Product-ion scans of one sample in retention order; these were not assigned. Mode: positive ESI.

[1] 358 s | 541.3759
541.370,100
539.808,11
539.327,17
538.818,9
538.338,16
527.323,5
371.247,6
357.230,5
323.261,6
309.283,8
227.204,9
135.078,5
133.085,10
89.061,7

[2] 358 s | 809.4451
809.446,100
807.518,12
806.965,4
806.519,21
805.993,6
805.521,35
805.434,6
788.474,4
323.258,11
309.284,5
307.261,9
215.126,4
199.091,5
177.112,5

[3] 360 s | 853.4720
853.472,100
851.555,7
851.509,5
850.531,7
849.639,2
849.541,11
834.490,2
507.292,2
227.201,6
227.136,2
199.095,2
177.115,3
133.084,5
89.058,4

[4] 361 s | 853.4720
853.471,100
851.558,9
851.472,3
850.559,18
849.547,29
849.459,2
553.311,2
507.276,2
391.193,2
323.256,2
307.268,4
184.070,2
177.112,2
89.061,3

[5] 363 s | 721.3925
721.392,100
719.483,13
719.411,8
718.914,2
718.481,44
717.474,33
717.406,2
701.418,2
308.265,3
307.264,12
215.126,4
151.115,2
133.087,5
89.060,4

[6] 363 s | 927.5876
927.585,100
925.620,5
925.546,2
924.634,4
924.587,2
923.636,8
923.579,6
923.016,1
782.525,1
727.407,1
228.205,5
227.200,8
215.128,2
175.149,2

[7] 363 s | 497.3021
497.303,100
495.800,7
495.336,49
494.788,9
494.319,17
481.368,8
307.256,12
227.199,77
184.075,13
177.113,16
166.091,7
133.085,17
89.059,10
81.071,7

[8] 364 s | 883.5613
883.561,100
881.573,4
881.431,1
880.615,3
880.553,2
880.017,1
879.607,5
879.551,3
683.377,1
347.200,1
229.204,1
228.205,3
227.200,11
133.086,1

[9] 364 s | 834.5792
834.578,50
832.473,4
832.064,4
831.551,8
831.466,3
831.036,4
817.553,5
639.359,3
309.280,7
228.204,12
227.200,100
177.113,5
133.086,6
89.061,6

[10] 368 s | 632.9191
632.924,30
631.356,5
630.429,22
629.422,31
615.905,9
615.403,16
612.926,5
310.282,23
309.278,100
307.261,8
265.252,5
177.113,14
133.085,17
89.059,9

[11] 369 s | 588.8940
587.382,9
586.403,14
585.401,28
571.878,12
571.377,20
569.397,5
439.257,6
310.284,33
309.279,100
276.161,5
221.136,6
177.112,13
133.087,11
89.060,13

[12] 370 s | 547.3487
547.345,100
545.340,20
544.840,10
544.335,12
529.375,5
528.350,4
527.854,10
527.347,12
310.280,19
309.279,93
221.137,10
177.112,13
133.085,9
89.060,15

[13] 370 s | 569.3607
569.359,100
567.356,15
566.870,6
566.349,16
549.862,11
549.359,8
310.285,16
309.280,65
307.263,4
255.145,4
210.119,4
177.114,9
133.087,11
89.060,11

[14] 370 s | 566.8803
565.365,8
565.330,8
565.308,7
564.352,8
549.871,9
549.365,8
310.284,17
309.279,100
247.244,6
210.118,7
177.111,7
133.084,10
89.059,15
83.085,6

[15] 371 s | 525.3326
525.331,100
523.375,8
523.321,16
522.829,9
522.351,9
505.340,10
310.281,15
309.277,71
263.238,7
227.204,7
184.072,17
177.113,11
133.082,7
121.104,7

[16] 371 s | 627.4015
627.403,100
625.368,16
624.887,7
624.365,22
624.033,23
607.887,7
326.277,7
325.278,21
309.276,11
307.264,8
177.112,9
133.085,16
89.061,15
87.047,6

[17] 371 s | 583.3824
583.380,100
581.855,3
581.334,17
580.356,9
393.223,3
325.272,9
310.286,3
309.280,7
307.264,4
263.235,3
221.140,4
177.114,3
133.083,4
89.057,3

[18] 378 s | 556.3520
556.351,100
554.373,11
553.860,11
553.341,12
545.861,8
545.364,10
461.263,6
254.142,4
221.137,5
188.102,6
177.113,13
166.089,4
133.085,15
89.059,10

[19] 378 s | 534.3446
534.337,100
532.375,5
531.860,11
531.383,11
531.330,13
523.851,6
523.346,7
439.255,8
221.137,6
177.112,12
166.091,4
155.098,5
133.085,10
89.059,15

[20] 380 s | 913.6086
913.607,100
911.653,1
911.499,1
910.662,2
909.656,5
215.130,1
177.112,1
133.085,2
89.061,1

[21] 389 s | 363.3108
363.312,98
257.247,14
213.225,8
196.125,9
195.122,90
177.111,9
169.192,10
151.096,5
134.090,8
133.085,59
117.079,5
107.067,10
89.059,100
85.101,15

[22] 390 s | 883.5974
883.595,100
881.645,1
881.607,1
881.546,2
880.645,3
880.526,1
880.029,1
879.648,5
879.564,2
879.516,1
862.627,1
215.128,1
133.086,1
89.058,1

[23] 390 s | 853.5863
853.587,100
852.038,1
851.563,7
851.029,1
850.697,1
850.555,11
850.131,1
850.042,1
849.986,1
849.632,4
849.557,13
835.539,1
303.182,1
177.105,1

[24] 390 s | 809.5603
809.560,100
807.985,1
807.643,1
807.545,6
806.609,2
806.531,13
806.022,2
805.599,5
805.523,11
513.349,1
507.270,1
369.231,1
307.259,1
199.133,1

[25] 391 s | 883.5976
883.597,100
882.059,1
881.652,1
881.582,1
881.522,1
880.654,4
880.546,1
880.048,1
879.641,7
879.531,1
862.632,1
133.083,1
89.061,1

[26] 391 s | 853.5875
853.587,100
851.643,1
851.559,4
851.514,2
851.159,1
850.645,2
850.552,4
850.038,1
849.637,4
849.554,3
325.284,1
307.264,1
177.112,1
89.061,1

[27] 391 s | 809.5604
809.561,100
807.541,5
807.490,3
806.603,2
806.529,8
806.003,1
805.608,3
805.526,9
349.166,1
215.123,1
184.077,1
177.111,1
133.084,1
89.059,2

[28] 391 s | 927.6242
927.624,100
926.071,1
925.620,1
925.552,1
924.680,2
924.616,1
924.066,1
923.671,4
923.568,2
277.220,1
215.136,1
133.085,1
89.060,1
85.102,1

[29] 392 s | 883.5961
883.597,100
881.657,1
881.546,1
880.643,2
880.542,1
880.039,1
879.644,5
879.581,2
185.113,1
177.114,1
169.195,1
89.059,1

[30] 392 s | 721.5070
721.506,100
719.483,13
718.962,2
718.550,2
718.480,17
717.958,2
717.479,8
307.267,2
199.131,2
184.070,2
177.116,1
143.107,1
133.087,2
89.058,2

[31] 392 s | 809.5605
809.560,100
808.028,1
807.535,3
807.000,1
806.611,1
806.525,3
805.610,3
805.530,3
325.187,1
309.275,1
305.134,1
184.070,1
133.086,1
89.062,1

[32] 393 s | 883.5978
883.597,100
881.702,1
881.643,1
881.568,1
880.651,3
880.560,1
879.647,3
879.559,1
133.085,1
117.092,1
89.063,1

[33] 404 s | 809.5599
809.560,100
807.622,1
807.546,1
806.618,1
806.461,1
805.610,2
805.501,1
788.582,1
309.279,1
177.109,1
133.083,1
89.060,1

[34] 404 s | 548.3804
546.406,49
545.853,6
545.402,100
537.357,4
271.261,4
221.139,8
199.126,4
177.112,17
155.099,5
133.085,30
113.130,4
89.059,23
87.044,4
85.102,5

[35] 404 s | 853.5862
853.586,100
851.648,1
851.557,1
850.630,2
849.637,3
849.563,1
307.259,1
169.193,1
133.087,1
89.060,1

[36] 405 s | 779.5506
779.549,100
777.614,1
777.536,2
777.002,1
776.601,3
776.489,3
775.996,4
775.601,2
775.495,2
283.262,1
270.319,1
215.126,1
133.085,2
89.060,1

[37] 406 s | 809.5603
809.560,100
807.615,1
807.498,1
806.609,1
805.600,3
184.076,1
133.086,1
89.059,1

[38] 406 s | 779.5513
779.549,100
777.526,2
777.001,1
776.604,2
776.546,1
776.484,1
775.993,3
775.598,2
775.482,3
270.314,1
253.140,1
221.135,1
177.107,1
133.084,1

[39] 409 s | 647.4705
647.470,100
645.453,2
644.917,3
644.503,1
644.419,10
643.915,15
643.426,1
283.263,2
221.138,1
183.210,1
177.111,2
175.097,1
133.085,3
89.059,4

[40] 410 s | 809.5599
809.560,100
807.550,1
806.611,1
805.608,2
805.515,1
89.061,1
85.102,1

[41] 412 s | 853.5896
853.587,100
851.553,1
850.638,2
849.636,4
849.569,1
133.086,1
89.061,1

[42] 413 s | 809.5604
809.561,100
807.608,1
807.560,1
806.615,2
805.611,3
805.506,1

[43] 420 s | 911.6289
911.628,100
909.682,1
909.603,1
908.678,2
908.598,3
907.677,2
907.600,5
89.061,1

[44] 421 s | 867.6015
867.602,100
865.579,1
864.652,1
864.573,2
863.653,2
863.573,3

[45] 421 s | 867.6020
867.602,100
865.651,1
865.580,1
864.652,1
864.571,2
863.647,2
863.568,3
89.059,1

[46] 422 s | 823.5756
823.576,100
821.552,1
820.624,1
820.544,2
819.620,2
819.550,2
133.085,1
89.061,1

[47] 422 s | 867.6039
867.602,100
865.661,1
865.577,1
864.655,2
864.574,3
863.648,2
863.569,4
133.087,1
89.061,1

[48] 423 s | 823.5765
823.576,100
821.559,1
820.636,1
820.545,2
819.625,2
819.545,2
309.281,1

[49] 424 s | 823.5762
823.575,100
821.630,1
821.553,1
820.628,1
820.547,3
819.625,1
819.543,3
89.059,1

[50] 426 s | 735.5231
735.522,100
733.497,1
732.574,1
732.493,1
731.567,1
731.493,1
307.261,1
133.085,1
89.060,1

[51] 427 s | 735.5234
735.523,100
733.496,1
732.569,1
732.498,1
731.565,1
731.490,1
89.060,1

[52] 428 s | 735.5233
735.523,100
733.501,1
733.452,1
732.570,1
732.498,2
731.575,1
731.491,2
89.059,1

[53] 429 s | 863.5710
863.571,100
861.578,1
860.635,1
859.635,1
801.593,1
581.305,1
323.214,1
310.284,2
309.280,2
177.115,1
133.084,2
89.059,3
87.043,1
85.102,1

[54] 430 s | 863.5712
863.571,100
861.541,1
860.631,2
859.613,1
802.592,1
801.597,1
581.314,1
315.295,1
310.282,1
309.277,2
221.136,1
177.114,1
133.085,2
89.060,3

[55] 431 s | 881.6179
881.616,100
879.654,1
879.557,2
878.670,1
878.560,3
878.058,1
877.667,2
877.556,3
310.283,1
309.278,7
177.118,1
133.086,1
89.061,1

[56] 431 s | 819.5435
819.544,100
816.601,2
815.610,1
801.589,1
798.569,1
757.571,1
310.282,2
309.276,2
184.073,3
177.109,1
133.084,3
127.149,1
89.056,2
85.100,1

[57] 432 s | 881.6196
881.617,100
879.598,1
879.557,1
878.663,2
878.553,2
877.666,2
877.551,3
310.284,1
309.279,3
133.086,1
89.061,1

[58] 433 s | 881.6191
881.618,100
878.673,1
878.555,1
877.660,2
877.551,1
311.282,1
309.277,2
283.261,1
177.110,1
133.085,1
89.060,1

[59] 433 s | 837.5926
837.591,100
835.643,1
835.567,2
834.642,1
834.517,1
834.035,1
833.644,1
833.531,1
309.278,3
283.261,1
215.128,1
184.076,1
133.087,1
89.062,1

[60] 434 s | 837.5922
837.592,100
835.556,1
834.639,1
834.527,1
834.039,1
833.641,2
833.530,1
833.497,1
309.277,1
